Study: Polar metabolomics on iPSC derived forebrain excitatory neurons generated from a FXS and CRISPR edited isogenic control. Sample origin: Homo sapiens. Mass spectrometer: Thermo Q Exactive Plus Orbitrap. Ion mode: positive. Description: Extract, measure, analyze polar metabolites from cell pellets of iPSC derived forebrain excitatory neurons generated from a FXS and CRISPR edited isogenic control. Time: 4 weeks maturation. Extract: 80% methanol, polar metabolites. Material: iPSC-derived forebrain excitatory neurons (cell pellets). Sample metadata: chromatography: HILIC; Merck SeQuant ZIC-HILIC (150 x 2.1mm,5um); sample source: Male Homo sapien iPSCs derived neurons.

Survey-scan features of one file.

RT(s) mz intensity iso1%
738 223.955 6.1e4 -
738 157.028 3.2e4 -
738 402.840 2.8e4 -
738 196.133 2.2e4 -
738 116.002 2.1e4 -
738 401.898 2.1e4 -
739 118.091 6.5e4 -
739 277.967 3.6e4 -
739 151.035 3.0e4 -
739 322.965 2.9e4 -
739 257.930 2.3e4 -
739 244.896 2.3e4 -
739 186.149 2.1e4 -
739 242.999 2.1e4 -
739 212.164 2.0e4 -
741 114.092 4.2e5 -
741 299.949 3.3e4 -
741 221.074 3.0e4 -
742 118.082 7.3e4 -
742 340.884 3.2e4 -
742 118.099 3.1e4 -
742 324.217 2.4e4 -
742 120.056 2.4e4 -
742 183.169 2.2e4 -
742 360.871 2.1e4 -
744 140.070 2.9e4 -
744 179.118 1.9e4 -
745 137.984 3.8e4 -
745 117.139 2.4e4 -
745 219.983 2.1e4 -
747 130.086 2.0e5 -
747 325.160 4.1e4 -
747 177.958 4.1e4 -
747 172.146 2.9e4 -
747 147.066 2.3e4 -
748 128.144 2.7e4 -
748 165.068 2.6e4 -
748 160.133 2.3e4 -
748 240.171 2.0e4 -
750 238.898 2.7e4 -
750 71.069 2.5e4 -
750 180.904 2.3e4 -
750 276.975 2.2e4 -
750 120.973 2.0e4 -
751 146.980 4.7e5 -
751 114.092 4.6e5 -
751 96.958 2.9e4 -
751 290.269 2.4e4 -
751 198.124 2.3e4 -
751 112.059 1.8e4 -
753 96.081 2.5e5 -
753 122.007 3.7e4 -
753 340.267 2.8e4 -
753 159.100 2.4e4 -
753 81.070 2.4e4 -
754 110.072 4.9e5 -
754 139.018 4.5e5 -
754 180.138 2.4e4 -
754 314.269 1.7e4 -
755 203.184 3.0e4 -
755 113.060 2.8e4 -
755 158.137 2.4e4 -
757 118.091 6.4e4 -
757 105.070 4.0e4 -
757 140.070 2.2e4 -
758 137.065 1.5e5 -
758 311.035 4.5e4 -
760 137.065 2.3e5 -
761 129.102 2.0e5 -
761 276.071 1.5e5 -
761 160.076 1.2e5 -
761 267.059 4.6e4 -
761 202.107 3.1e4 -
761 195.138 2.4e4 -
761 283.036 2.4e4 -
761 242.175 2.2e4 -
761 75.103 2.1e4 -
763 114.092 4.7e5 -
763 250.051 1.4e5 -
763 212.084 8.6e4 -
763 464.018 8.0e4 -
763 265.139 6.5e4 -
763 240.050 5.5e4 -
763 226.086 3.7e4 -
763 148.110 3.6e4 -
763 167.082 3.6e4 -
763 326.280 3.3e4 -
763 235.080 3.2e4 -
763 123.081 2.6e4 -
763 149.082 2.3e4 -
763 186.149 2.3e4 -
764 100.112 4.5e5 -
764 366.040 2.6e5 20
764 555.147 1.4e5 -
764 286.055 1.4e5 -
764 258.061 1.1e5 -
764 665.129 1.1e5 -
764 360.033 8.9e4 -
764 118.083 8.2e4 -
764 388.022 6.6e4 -
764 687.110 6.4e4 -
764 468.182 5.2e4 -
764 74.100 4.9e4 -
764 137.082 4.8e4 -
764 385.072 4.3e4 -
764 479.982 3.1e4 -
764 173.129 2.5e4 -
764 166.098 2.3e4 -
764 119.093 2.1e4 -
764 203.107 2.0e4 -
766 304.066 4.3e5 14
766 70.066 2.4e5 -
766 137.075 2.1e5 -
766 194.045 8.5e4 -
766 212.055 7.8e4 -
766 401.050 4.1e4 -
766 156.102 3.5e4 -
766 241.179 2.9e4 -
766 328.223 2.1e4 -
766 284.206 2.0e4 -
767 131.086 4.7e5 -
767 83.061 2.9e5 -
767 115.123 2.3e5 -
767 191.103 2.1e5 -
767 358.200 1.6e5 20
767 85.085 9.7e4 -
767 486.000 4.6e4 -
767 464.004 3.8e4 -
767 458.000 3.4e4 -
767 106.053 3.1e4 -
767 143.118 3.0e4 -
767 197.129 2.5e4 -
767 170.129 2.1e4 -
768 95.061 4.3e5 -
768 94.066 1.4e5 -
768 212.085 6.8e4 -
768 74.091 5.8e4 -
768 215.094 3.4e4 -
770 138.068 2.3e5 -
770 169.095 1.2e5 -
770 779.425 4.0e4 -
770 289.041 3.9e4 -
770 209.075 3.3e4 -
770 160.133 2.9e4 -
770 122.060 2.5e4 -
770 247.178 2.4e4 -
770 128.144 2.3e4 -
770 188.107 2.3e4 -
771 74.095 9.3e4 -
771 289.053 4.3e4 -
771 160.097 3.5e4 -
771 170.093 2.2e4 -
773 191.077 8.1e4 -
773 779.516 6.8e4 -
773 254.150 5.3e4 -
773 320.218 5.1e4 -
773 316.961 3.4e4 -
773 93.057 3.3e4 -
773 74.117 2.2e4 -
774 714.808 9.7e4 -
774 714.891 7.0e4 -
774 118.091 6.8e4 -
774 137.123 3.7e4 -
774 153.066 2.5e4 -
774 183.169 2.1e4 -
774 85.051 2.0e4 -
774 198.124 1.8e4 -
776 137.066 2.5e5 -
776 137.067 1.6e5 -
776 118.082 7.5e4 -
776 192.102 3.0e4 -
776 194.137 2.9e4 -
776 373.322 2.8e4 -
776 238.180 2.7e4 -
776 164.107 2.6e4 -
776 123.092 2.3e4 -
777 222.112 5.3e4 -
777 137.020 3.2e4 -
777 227.102 2.9e4 -
777 154.097 2.7e4 -
777 116.002 2.5e4 -
777 156.150 2.5e4 -
777 135.077 2.5e4 -
779 114.092 4.8e5 -
779 84.081 4.7e5 -
779 714.641 7.5e4 -
779 714.974 4.6e4 -
779 212.165 2.7e4 -
779 220.169 2.5e4 -
779 130.032 2.0e4 -
780 714.726 1.3e5 -
780 213.123 3.8e4 -
780 205.004 3.4e4 -
780 261.121 2.7e4 -
780 106.052 2.6e4 -
780 165.102 2.5e4 -
780 71.069 2.1e4 -
780 158.137 2.0e4 -
780 179.118 1.9e4 -
781 139.018 3.8e5 -
